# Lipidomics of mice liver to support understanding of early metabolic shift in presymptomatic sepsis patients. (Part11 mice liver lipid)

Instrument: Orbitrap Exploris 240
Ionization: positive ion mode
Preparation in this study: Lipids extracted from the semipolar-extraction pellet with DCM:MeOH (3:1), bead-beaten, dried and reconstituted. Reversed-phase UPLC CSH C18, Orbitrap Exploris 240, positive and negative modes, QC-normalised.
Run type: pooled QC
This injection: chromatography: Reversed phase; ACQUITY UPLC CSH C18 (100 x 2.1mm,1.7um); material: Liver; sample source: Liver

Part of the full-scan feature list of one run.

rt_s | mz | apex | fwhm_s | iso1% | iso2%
419 | 858.526 | 6.3e5 | 9 | - | -
419 | 746.511 | 4.1e5 | 7 | - | -
419 | 1016.542 | 1.8e5 | 7 | - | -
420 | 842.605 | 1.2e6 | 8 | 58 | -
420 | 744.582 | 2.1e5 | 8 | - | -
420 | 912.522 | 2.1e5 | 7 | - | -
420 | 984.525 | 2.1e5 | 9 | - | -
420 | 920.559 | 1.9e5 | 6 | - | -
421 | 916.538 | 4.2e5 | 10 | 62 | -
421 | 922.554 | 2.4e5 | 10 | 74 | -
421 | 890.639 | 2.1e5 | 9 | 73 | -
422 | 752.522 | 4.8e5 | 8 | 49 | -
422 | 874.491 | 3.5e5 | 8 | 50 | -
422 | 815.576 | 2.2e5 | 9 | - | -
423 | 729.590 | 1.3e6 | 8 | 48 | 16
423 | 858.600 | 1.2e6 | 8 | 59 | 17
425 | 786.601 | 1.8e5 | 9 | - | -
425 | 662.233 | 2.3e5 | 6 | - | -
427 | 752.560 | 3.3e5 | 10 | 59 | -
427 | 865.613 | 2.2e5 | 9 | 39 | -
427 | 214.918 | 2.4e5 | 18 | - | -
428 | 822.601 | 5.5e5 | 10 | 64 | 25
428 | 667.176 | 2.6e5 | 7 | - | -
429 | 801.325 | 2.7e5 | 7 | - | -
429 | 288.922 | 2.5e5 | 18 | - | -
429 | 816.506 | 2.0e5 | 7 | 58 | -
429 | 732.468 | 1.9e5 | 8 | - | -
430 | 772.292 | 1.1e6 | 7 | 78 | 55
431 | 800.322 | 4.8e5 | 6 | - | -
431 | 802.322 | 2.8e5 | 5 | - | -
431 | 282.905 | 2.6e5 | 19 | - | -
431 | 786.308 | 2.2e5 | 6 | - | -
431 | 790.248 | 2.1e5 | 4 | - | -
432 | 792.551 | 7.2e5 | 7 | - | -
432 | 760.199 | 6.8e5 | 5 | 52 | -
432 | 236.168 | 2.6e5 | 4 | - | -
432 | 228.105 | 2.2e5 | 18 | - | -
433 | 537.166 | 1.7e6 | 7 | - | -
433 | 300.145 | 5.2e5 | 22 | - | -
433 | 532.470 | 2.4e5 | 5 | - | -
